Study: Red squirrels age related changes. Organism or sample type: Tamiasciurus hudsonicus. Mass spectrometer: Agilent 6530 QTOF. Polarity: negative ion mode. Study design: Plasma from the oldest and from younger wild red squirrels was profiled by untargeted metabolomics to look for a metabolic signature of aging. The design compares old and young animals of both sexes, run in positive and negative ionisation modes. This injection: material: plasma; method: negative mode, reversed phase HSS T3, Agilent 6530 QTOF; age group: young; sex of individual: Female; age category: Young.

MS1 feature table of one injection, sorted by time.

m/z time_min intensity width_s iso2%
439.198 19.28 1.1e3 4 -
239.068 19.29 3.2e3 5 -
267.848 19.32 1.1e3 24 -
313.237 19.33 1.2e3 16 -
146.937 19.34 1.4e3 17 -
257.176 19.35 5.5e3 4 -
445.245 19.35 1.4e3 5 -
145.929 19.35 1.4e3 44 -
471.243 19.39 6.5e3 21 -
505.205 19.43 1.9e3 5 -
635.343 19.44 1.7e3 5 -
399.203 19.44 2.0e3 10 -
241.180 19.44 1.2e3 6 -
315.196 19.46 2.4e3 4 -
246.075 19.47 1.3e3 60 -
179.055 19.49 1.1e3 102 -
333.207 19.50 3.4e3 5 -
523.327 19.50 1.4e3 5 -
146.938 19.50 1.2e3 11 -
628.312 19.51 1.8e3 5 -
201.889 19.52 1.6e3 41 -
279.866 19.54 1.5e3 64 -
630.325 19.54 2.6e3 5 -
627.371 19.54 1.3e3 5 -
708.304 19.55 2.0e3 5 -
627.375 19.55 1.2e3 7 -
625.355 19.56 1.8e3 7 -
546.297 19.57 2.5e3 5 39
624.315 19.57 1.5e3 4 -
247.083 19.59 1.6e3 78 -
335.221 19.59 1.6e3 5 -
136.893 19.59 1.3e3 38 -
215.165 19.62 6.1e3 5 -
406.193 19.62 2.3e3 8 -
813.391 19.62 1.5e3 7 -
301.201 19.63 2.6e3 5 -
580.326 19.64 2.1e3 6 -
265.852 19.64 1.6e3 41 -
134.864 19.67 1.5e3 10 -
243.195 19.67 1.1e3 7 -
528.346 19.68 1.7e3 5 -
484.268 19.68 1.3e3 5 -
995.655 19.69 1.4e3 4 68
146.935 19.69 1.3e3 6 -
571.330 19.69 2.4e3 13 -
611.375 19.69 1.1e3 7 -
364.894 19.70 5.7e3 5 -
567.319 19.70 1.7e3 5 -
366.892 19.71 6.6e3 5 54
567.316 19.71 1.8e3 6 -
315.252 19.71 1.2e3 5 -
637.360 19.73 2.3e3 9 -
496.273 19.74 1.4e3 9 -
604.327 19.74 1.4e3 6 -
241.181 19.74 1.2e3 10 -
674.322 19.74 1.1e3 12 -
435.274 19.74 1.1e3 4 -
187.874 19.75 1.1e3 23 -
247.080 19.76 1.5e3 6 -
365.232 19.78 1.1e3 8 -
523.327 19.79 4.4e3 5 -
243.196 19.79 4.1e3 5 -
287.222 19.79 4.1e3 5 -
175.019 19.81 1.4e3 9 -
479.191 19.81 1.2e3 5 -
667.404 19.81 1.2e3 5 -
101.935 19.82 1.5e3 50 -
134.864 19.82 1.4e3 5 -
265.853 19.84 1.3e3 16 -
313.238 19.85 1.7e3 13 -
229.148 19.85 1.2e3 2 -
233.155 19.86 5.2e3 5 -
237.151 19.86 1.6e3 4 -
217.866 19.86 1.4e3 25 -
146.932 19.86 1.2e3 4 -
351.088 19.88 2.4e3 5 -
417.323 19.88 1.8e3 5 -
288.620 19.89 5.6e3 186 -
376.207 19.89 1.6e3 11 -
209.834 19.89 1.5e3 21 -
604.329 19.89 1.5e3 5 -
639.375 19.91 1.1e3 6 -
483.243 19.95 3.5e3 15 17
343.982 19.95 1.1e3 4 -
183.139 19.97 2.3e3 5 -
229.180 19.97 1.3e3 5 -
345.976 19.97 1.3e3 4 -
637.360 19.98 1.5e3 5 -
689.351 19.98 1.2e3 5 -
146.934 19.98 1.1e3 19 -
302.039 19.99 1.2e3 4 -
345.169 19.99 1.2e3 5 -
580.324 19.99 1.3e3 4 -
246.074 19.99 1.2e3 52 -
663.483 20.01 2.1e3 4 -
614.235 20.02 1.7e3 5 -
827.553 20.02 1.3e3 4 -
644.177 20.02 1.1e3 6 -
604.203 20.03 5.2e3 5 64
640.180 20.03 2.8e3 6 100
624.260 20.03 2.2e3 6 19
516.516 20.03 1.1e3 5 -
651.484 20.04 3.7e3 4 14
542.334 20.04 2.2e3 7 -
611.291 20.04 2.1e3 6 -
315.253 20.04 1.6e3 7 -
527.554 20.04 1.5e3 4 -
721.526 20.04 1.5e3 4 -
348.212 20.04 1.2e3 3 -
197.807 20.04 1.2e3 6 -
287.221 20.04 1.2e3 5 -
290.037 20.04 1.1e3 6 -
301.095 20.04 1.2e3 4 -
300.070 20.04 1.2e3 4 -
241.180 20.05 3.3e3 5 -
277.166 20.05 1.5e3 3 -
134.864 20.05 1.4e3 6 -
611.379 20.07 1.5e3 3 -
495.261 20.08 1.4e3 6 -
571.332 20.09 5.0e3 13 16
237.148 20.12 1.3e3 4 -
635.342 20.13 1.4e3 12 -
309.207 20.14 1.8e3 11 -
635.332 20.14 1.1e3 10 -
242.949 20.16 1.9e3 11 -
217.865 20.16 1.7e3 40 -
634.264 20.18 3.0e3 11 -
558.247 20.18 1.9e3 13 -
170.871 20.18 1.1e3 19 -
255.823 20.19 2.7e3 38 -
219.850 20.19 1.7e3 6 -
502.292 20.19 1.1e3 7 -
619.348 20.19 2.7e3 5 -
557.253 20.19 1.5e3 10 -
203.885 20.19 1.4e3 14 -
624.237 20.19 1.3e3 11 -
221.843 20.19 1.3e3 37 -
160.842 20.20 2.6e3 43 -
568.281 20.20 2.1e3 11 -
209.834 20.20 1.4e3 54 -
628.248 20.21 1.9e3 12 -
201.889 20.21 1.9e3 62 -
556.249 20.22 4.8e3 12 -
215.869 20.22 2.4e3 44 -
269.838 20.22 2.3e3 50 -
233.861 20.22 2.0e3 63 -
247.081 20.23 1.5e3 13 -
267.851 20.23 1.3e3 12 -
567.282 20.24 4.7e3 11 -
391.285 20.24 4.6e3 5 -
235.859 20.24 1.5e3 27 -
125.873 20.24 1.4e3 37 -
203.886 20.24 1.4e3 42 -
281.864 20.24 1.3e3 46 -
311.222 20.25 6.0e3 6 -
279.867 20.25 1.8e3 42 -
187.874 20.25 1.4e3 14 -
312.225 20.25 1.3e3 7 -
219.848 20.26 1.6e3 35 -
271.835 20.27 1.9e3 53 -
265.853 20.28 1.4e3 57 -
471.257 20.29 4.4e3 5 -
265.856 20.29 1.2e3 4 -
243.196 20.30 1.5e3 5 -
674.321 20.30 1.4e3 40 -
223.134 20.31 1.4e3 4 -
246.073 20.32 1.3e3 5 -
267.848 20.32 1.1e3 13 -
482.293 20.33 1.6e3 14 -
215.165 20.34 5.7e3 6 -
667.405 20.34 1.1e3 6 -
679.367 20.35 1.4e3 6 -
283.191 20.36 2.8e3 5 -
279.614 20.37 1.3e3 14 -
454.295 20.37 1.2e3 7 -
447.260 20.39 3.1e3 5 -
381.227 20.39 2.3e3 6 -
349.215 20.39 2.0e3 3 -
134.864 20.39 1.3e3 6 -
413.218 20.41 3.3e3 8 -
289.122 20.41 1.8e3 52 -
453.215 20.42 2.6e3 5 -
665.392 20.42 1.6e3 4 35
405.115 20.42 1.4e3 5 -
582.339 20.42 1.2e3 6 -
665.386 20.43 1.9e3 7 29
609.364 20.43 1.8e3 15 -
271.192 20.44 6.3e3 5 -
257.131 20.44 5.1e3 5 33
134.890 20.46 2.9e3 5 -
239.165 20.48 2.2e3 5 -
146.937 20.50 1.2e3 6 -
475.307 20.51 4.2e3 4 -
485.258 20.51 3.4e3 21 -
529.153 20.51 2.7e3 5 -
511.279 20.51 1.2e3 7 -
831.415 20.52 4.4e3 5 20
378.211 20.54 2.4e3 5 -
311.223 20.56 1.7e3 6 -
235.858 20.56 1.2e3 9 -
635.341 20.56 1.2e3 5 -
635.348 20.57 1.2e3 5 36
627.375 20.57 1.2e3 5 -
178.975 20.58 1.2e3 28 -
505.353 20.59 1.9e3 5 -
280.624 20.59 1.2e3 8 -
407.280 20.59 1.6e3 5 -
735.394 20.60 3.6e3 4 -
651.374 20.61 1.8e3 5 19
725.364 20.61 1.4e3 5 -
571.331 20.61 1.3e3 13 -
691.363 20.61 1.2e3 5 -
317.213 20.62 1.1e3 5 -
531.301 20.63 1.1e3 15 -
426.135 20.64 3.3e3 4 -
243.195 20.65 1.5e3 6 -
335.222 20.68 3.7e3 4 -
287.612 20.68 1.7e3 104 -
391.285 20.69 4.2e3 5 -
293.211 20.71 3.7e3 4 -
165.894 20.73 1.2e3 57 -
507.312 20.73 1.1e3 7 -
289.121 20.74 2.1e3 35 -
537.307 20.76 2.0e3 5 -
543.169 20.76 1.1e3 5 -
134.893 20.77 3.4e3 20 -
242.945 20.77 2.1e3 43 -
483.247 20.77 1.1e3 18 -
102.956 20.78 2.5e3 59 -
119.908 20.78 2.4e3 119 -
373.221 20.80 2.4e3 6 -
146.933 20.81 1.2e3 21 -
444.331 20.82 1.6e3 5 -
609.363 20.82 1.2e3 8 -
257.212 20.83 2.3e3 5 -
315.196 20.83 1.4e3 3 -
145.927 20.83 1.3e3 38 -
253.180 20.84 1.7e3 5 -
595.383 20.84 1.3e3 5 -
289.619 20.84 1.1e3 21 -
665.392 20.86 1.4e3 5 -
269.212 20.86 1.3e3 12 -
351.230 20.87 2.4e3 4 46
134.891 20.88 3.2e3 6 -
471.244 20.88 2.0e3 28 -
365.232 20.89 2.8e3 4 -
383.240 20.89 2.5e3 5 -
429.213 20.89 1.4e3 5 -
175.021 20.89 1.4e3 17 -
621.364 20.89 2.5e3 7 23
247.084 20.92 1.6e3 5 -
235.858 20.92 1.2e3 27 -
457.207 20.95 1.5e3 9 -
283.191 20.97 2.5e3 4 -
279.867 20.97 1.6e3 23 -
481.275 20.97 1.5e3 5 -
483.260 20.97 1.2e3 5 -
329.233 20.99 6.1e3 4 -
498.285 20.99 1.7e3 5 -
584.357 20.99 1.2e3 5 -
357.264 21.00 3.1e3 4 -
163.897 21.00 3.0e3 104 -
117.928 21.00 1.7e3 114 -
255.823 21.00 1.5e3 15 -
241.181 21.01 6.3e3 5 -
164.926 21.01 2.4e3 150 -
165.895 21.01 1.2e3 10 -
313.181 21.02 2.4e3 5 -
287.612 21.03 1.4e3 12 -
313.235 21.04 2.8e3 7 -
173.926 21.04 1.8e3 69 -
315.252 21.04 1.3e3 6 -
355.214 21.04 1.1e3 4 -
301.157 21.04 1.9e3 13 -
144.923 21.05 5.3e3 113 -
101.935 21.07 1.9e3 55 -
361.224 21.08 3.5e3 4 -
553.373 21.09 1.6e3 4 -
132.940 21.09 1.1e3 10 -
146.931 21.09 1.1e3 16 -
473.275 21.10 6.0e3 4 -
379.249 21.10 4.5e3 5 -
280.621 21.10 1.7e3 69 -
913.477 21.10 1.5e3 4 -
543.345 21.10 1.2e3 3 -
129.936 21.11 1.6e3 48 -
651.411 21.11 1.3e3 5 -
377.250 21.12 2.3e3 4 -
455.250 21.13 2.0e3 6 -
323.223 21.14 1.8e3 3 -
459.297 21.14 1.1e3 4 -
656.343 21.15 1.1e3 5 -
571.423 21.20 1.7e3 4 -
381.229 21.20 1.6e3 5 -
610.305 21.21 3.3e3 5 11
658.357 21.22 1.9e3 5 -
317.211 21.22 1.4e3 3 -
651.412 21.23 1.3e3 3 -
331.189 21.24 2.4e3 4 -
595.382 21.24 2.0e3 5 -
807.417 21.24 4.5e3 4 21
477.321 21.24 1.8e3 4 -
753.402 21.24 1.5e3 3 -
305.182 21.25 1.9e3 3 -
593.370 21.26 5.0e3 5 -
376.218 21.26 2.2e3 5 -
379.250 21.26 1.4e3 5 -
488.259 21.27 2.6e3 4 -
452.281 21.27 2.6e3 3 -
313.239 21.27 1.8e3 6 -
621.363 21.28 2.1e3 5 22
162.837 21.28 1.3e3 5 -
609.363 21.28 1.1e3 13 -
574.328 21.29 1.8e3 4 35
160.842 21.29 1.8e3 26 -
307.189 21.30 4.5e3 4 -
333.206 21.30 4.3e3 4 -
383.241 21.30 4.0e3 4 -
697.381 21.30 1.3e3 6 -
368.130 21.30 1.3e3 3 -
415.182 21.30 1.2e3 4 -
241.179 21.30 1.1e3 4 -
229.180 21.30 1.9e3 6 -
373.210 21.30 1.4e3 4 -
387.311 21.31 1.9e3 5 -
288.620 21.32 4.0e3 39 -
132.940 21.33 1.1e3 9 -
639.469 21.34 1.4e3 4 -
134.864 21.34 1.4e3 6 -
364.222 21.34 1.2e3 7 -
455.248 21.35 3.6e3 15 23
389.268 21.35 2.8e3 4 -
823.448 21.35 2.1e3 4 -
269.212 21.36 3.1e3 11 -
343.249 21.36 1.8e3 5 -
162.839 21.37 1.8e3 23 -
633.400 21.38 2.1e3 4 -
140.986 21.38 1.5e3 30 -
287.612 21.38 1.2e3 31 -
329.233 21.39 2.0e3 4 -
507.365 21.40 1.2e3 7 -
333.137 21.40 1.1e3 8 -
164.926 21.40 2.0e3 37 -
512.300 21.41 4.9e3 4 -
146.929 21.41 1.1e3 15 -
502.271 21.41 1.1e3 4 -
536.300 21.42 3.3e3 4 -
681.386 21.43 3.3e3 5 -
356.281 21.43 1.3e3 3 -
242.944 21.44 2.2e3 36 -
551.323 21.44 2.1e3 6 -
486.263 21.45 3.9e3 14 15
509.279 21.45 1.5e3 5 -
267.147 21.45 1.1e3 6 -
651.412 21.45 6.1e3 4 9
269.212 21.45 3.3e3 4 -
267.194 21.45 2.3e3 3 -
339.217 21.45 2.1e3 8 -
289.122 21.45 1.8e3 17 -
363.215 21.46 2.5e3 4 -
331.204 21.46 1.7e3 5 -
496.304 21.47 1.5e3 5 -
487.275 21.48 1.3e3 8 -
633.399 21.49 1.9e3 4 -
595.383 21.50 1.8e3 7 -
205.840 21.50 1.3e3 25 -
355.248 21.50 3.2e3 4 -
102.955 21.50 2.6e3 20 -
207.836 21.50 1.3e3 24 -
480.285 21.52 1.5e3 12 -
132.869 21.52 1.3e3 20 -
319.227 21.52 1.2e3 7 -
637.360 21.53 2.4e3 4 -
511.291 21.53 1.8e3 4 -
299.223 21.54 6.8e3 4 -
553.322 21.54 4.2e3 4 21
512.300 21.54 3.3e3 4 -
543.293 21.54 3.2e3 3 36
387.238 21.54 1.5e3 5 -
639.270 21.54 1.3e3 3 -
276.160 21.55 2.7e3 4 -
505.339 21.55 1.9e3 3 -
569.292 21.55 1.6e3 3 -
315.197 21.55 5.8e3 4 -
410.194 21.55 4.2e3 7 -
248.963 21.55 1.6e3 5 -
269.212 21.56 3.2e3 5 -
536.300 21.56 2.4e3 6 -
394.189 21.56 1.8e3 7 -
405.183 21.56 1.3e3 6 -
134.893 21.57 4.2e3 55 -
843.376 21.57 1.5e3 7 -
410.696 21.58 2.2e3 7 -
753.907 21.58 1.9e3 6 -
363.217 21.59 3.2e3 4 -
477.322 21.60 5.0e3 4 12
467.295 21.60 4.2e3 4 -
243.196 21.60 4.2e3 4 -
331.204 21.60 2.5e3 3 -
569.402 21.60 1.8e3 3 -
